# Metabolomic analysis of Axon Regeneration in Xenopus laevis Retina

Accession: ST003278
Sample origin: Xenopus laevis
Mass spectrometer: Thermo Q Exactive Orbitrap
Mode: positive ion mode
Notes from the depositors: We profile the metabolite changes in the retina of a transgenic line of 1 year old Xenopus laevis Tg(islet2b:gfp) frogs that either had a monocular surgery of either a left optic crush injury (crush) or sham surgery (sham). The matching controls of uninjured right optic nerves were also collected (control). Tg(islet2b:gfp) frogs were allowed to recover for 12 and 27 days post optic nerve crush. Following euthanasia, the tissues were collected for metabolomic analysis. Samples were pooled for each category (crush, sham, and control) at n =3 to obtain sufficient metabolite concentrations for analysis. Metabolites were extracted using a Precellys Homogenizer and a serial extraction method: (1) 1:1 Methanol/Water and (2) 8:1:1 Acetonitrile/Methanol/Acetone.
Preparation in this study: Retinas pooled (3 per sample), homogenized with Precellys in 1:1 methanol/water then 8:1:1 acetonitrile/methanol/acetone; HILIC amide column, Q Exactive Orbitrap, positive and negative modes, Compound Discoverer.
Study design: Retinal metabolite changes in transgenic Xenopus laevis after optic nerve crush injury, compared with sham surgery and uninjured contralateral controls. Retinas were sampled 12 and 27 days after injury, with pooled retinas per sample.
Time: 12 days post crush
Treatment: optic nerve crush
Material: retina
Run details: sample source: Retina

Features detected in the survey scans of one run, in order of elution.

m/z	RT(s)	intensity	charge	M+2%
763.3791	40	2.2e5	-	-
349.1827	41	1.3e6	1	-
228.2684	41	1.3e6	1	-
144.9821	41	1.3e6	-	-
576.4096	41	1.3e6	1	8
610.3707	41	1.2e6	1	28
139.1229	41	1.2e6	1	-
155.1444	41	1.2e6	-	-
488.3572	41	1.2e6	1	-
118.0865	41	1.1e6	-	-
203.1753	41	1.0e6	1	-
196.2058	41	1.0e6	1	-
620.4358	41	1.0e6	-	-
279.0839	41	9.9e5	1	21
371.0918	41	9.8e5	1	-
318.2788	41	9.6e5	1	-
522.3184	41	9.3e5	1	31
116.1072	41	8.8e5	-	-
240.1802	41	8.3e5	1	-
313.1981	41	8.3e5	1	-
328.2324	41	8.2e5	-	-
215.1252	41	8.1e5	-	-
119.1181	41	8.1e5	-	-
182.1902	41	7.8e5	-	-
130.1591	41	7.7e5	-	-
365.1568	41	7.7e5	1	-
325.1540	41	7.4e5	1	-
141.1386	41	7.2e5	-	-
270.2789	41	7.2e5	-	-
664.4618	41	6.8e5	-	-
195.1226	41	6.7e5	-	-
312.2892	41	6.7e5	-	-
146.9803	41	6.6e5	-	-
597.3391	41	6.3e5	-	-
553.3130	41	6.3e5	-	-
527.2738	41	6.2e5	-	-
160.1331	41	6.2e5	-	-
321.1306	41	6.2e5	-	-
132.0032	41	6.0e5	-	-
127.1231	41	6.0e5	-	-
242.2840	41	5.9e5	1	-
641.3653	41	5.9e5	1	-
308.2426	41	5.8e5	-	-
348.3255	41	5.8e5	1	-
631.3002	41	5.5e5	1	41
251.1850	41	5.5e5	-	-
330.3150	41	5.2e5	1	-
342.3363	41	5.1e5	1	-
233.0784	41	5.1e5	-	-
368.4245	41	5.1e5	1	-
302.2839	41	5.0e5	-	-
100.1125	41	5.0e5	-	-
90.9772	41	4.9e5	-	-
387.0865	41	4.9e5	1	17
123.0792	41	4.9e5	-	-
173.0784	41	4.9e5	-	-
301.0749	41	4.8e5	-	-
472.3624	41	4.8e5	1	-
581.3651	41	4.6e5	-	-
372.2585	41	4.5e5	-	-
153.1385	41	4.5e5	-	-
114.1279	41	4.5e5	-	-
338.2603	41	4.4e5	1	36
254.2839	41	4.2e5	-	-
111.0919	41	4.1e5	-	-
568.3413	41	4.1e5	1	-
239.1485	41	4.1e5	-	-
675.3264	41	4.1e5	1	-
129.1387	41	4.0e5	-	-
405.0527	41	4.0e5	-	-
296.2427	41	4.0e5	1	-
121.9746	41	3.9e5	-	-
270.3151	41	3.8e5	-	-
506.3236	41	3.8e5	1	22
685.3916	41	3.7e5	1	-
91.0546	41	3.7e5	-	-
374.3411	41	3.6e5	-	-
255.1564	41	3.5e5	-	-
336.2738	41	3.5e5	-	-
158.1539	41	3.4e5	-	-
742.4490	41	3.3e5	1	33
155.1542	41	3.2e5	-	-
193.1812	41	3.2e5	-	-
186.1851	41	3.1e5	-	-
150.1277	41	3.0e5	-	-
479.0949	41	2.9e5	-	-
312.3620	41	2.9e5	-	-
228.2320	41	2.9e5	-	-
144.1383	41	2.9e5	-	-
172.9797	41	2.8e5	-	-
172.1695	41	2.7e5	-	-
174.1851	41	2.7e5	-	-
350.1662	41	2.7e5	-	-
462.2972	41	2.6e5	1	25
327.3809	41	2.6e5	-	-
425.2866	41	2.6e5	-	-
326.2531	41	2.6e5	-	-
280.2996	41	2.5e5	-	-
428.3364	41	2.4e5	-	-
272.2943	41	2.4e5	-	-
271.1514	41	2.4e5	-	-
322.1347	41	2.4e5	-	-
174.1488	41	2.4e5	-	-
752.5145	41	2.4e5	-	-
202.1800	41	2.3e5	-	-
214.2164	41	2.3e5	-	-
550.3497	41	2.3e5	1	-
200.2007	41	2.3e5	-	-
729.4177	41	2.3e5	1	-
116.1436	41	2.2e5	-	-
71.0821	41	2.2e5	-	-
122.0733	41	2.2e5	-	-
106.0655	41	2.1e5	-	-
340.3207	41	2.1e5	-	-
240.9668	41	2.1e5	-	-
250.2010	41	2.0e5	-	-
354.2843	41	2.0e5	-	-
222.1698	41	2.0e5	-	-
108.0811	41	1.9e5	-	-
122.0966	41	1.8e5	-	-
480.2893	41	1.7e5	-	-
74.0960	41	1.7e5	-	-
130.1227	41	1.7e5	-	-
388.3931	41	1.7e5	-	-
141.1022	41	1.7e5	-	-
148.0967	41	1.7e5	-	-
560.4148	41	1.7e5	-	-
445.3344	41	1.7e5	-	-
99.0921	41	1.7e5	-	-
376.3569	41	1.7e5	-	-
278.0670	41	1.7e5	-	-
120.0810	41	1.6e5	-	-
368.2885	41	1.6e5	-	-
183.1622	41	1.6e5	-	-
291.2158	41	1.6e5	-	-
158.1175	41	1.5e5	-	-
259.1150	41	1.5e5	-	-
289.1408	41	1.5e5	-	-
407.0494	41	1.5e5	-	-
341.2657	41	1.4e5	-	-
200.2371	41	1.4e5	-	-
339.1197	41	1.4e5	-	-
128.1434	41	1.4e5	-	-
82.0532	41	1.4e5	-	-
245.1357	41	1.4e5	-	-
328.3204	41	1.4e5	-	-
708.5093	41	1.4e5	-	-
303.1411	41	1.4e5	-	-
226.9512	41	1.3e5	-	-
283.1746	41	1.3e5	-	-
114.0664	41	1.3e5	-	-
342.2116	41	1.3e5	-	-
231.1200	41	1.3e5	-	-
169.1698	41	1.3e5	-	-
713.4435	41	1.3e5	-	-
484.2511	41	1.2e5	-	-
460.3105	41	1.2e5	-	-
294.2792	41	1.2e5	-	-
259.1513	41	1.2e5	-	-
830.5017	41	1.2e5	-	-
634.4511	41	1.2e5	-	-
450.2901	41	1.2e5	-	-
340.3933	41	1.2e5	-	-
293.0452	41	1.2e5	-	-
212.2007	41	1.2e5	-	-
594.3756	41	1.2e5	1	-
339.1292	41	1.1e5	-	-
257.1784	41	1.1e5	-	-
421.0473	41	1.1e5	-	-
315.3080	41	1.1e5	-	-
358.3464	41	1.1e5	-	-
544.2515	41	1.1e5	-	-
455.1956	41	1.1e5	-	-
386.2378	41	1.1e5	-	-
496.0931	41	1.0e5	-	-
566.3445	45	1.2e6	1	-
708.4880	45	4.1e5	-	-
655.3999	45	3.4e5	-	-
699.4263	45	2.7e5	-	-
786.4752	45	2.3e5	1	-
394.2122	45	1.6e5	-	-
115.1231	45	1.5e5	-	-
106.0865	45	1.4e5	-	-
582.3684	45	1.1e5	-	-
460.2684	47	1.3e6	1	-
453.1665	47	1.2e6	-	-
437.1927	47	1.1e6	1	-
206.0825	47	1.1e6	-	-
482.4043	47	9.3e5	-	-
299.1207	47	8.4e5	1	-
526.4306	47	8.3e5	-	-
487.3596	47	7.8e5	-	-
468.3888	47	7.4e5	-	-
459.3283	47	7.2e5	-	-
454.3730	47	6.8e5	-	-
473.2638	47	6.6e5	1	-
179.0635	47	6.4e5	-	-
132.0032	47	5.9e5	-	-
512.4150	47	5.9e5	-	-
437.2350	47	5.7e5	1	-
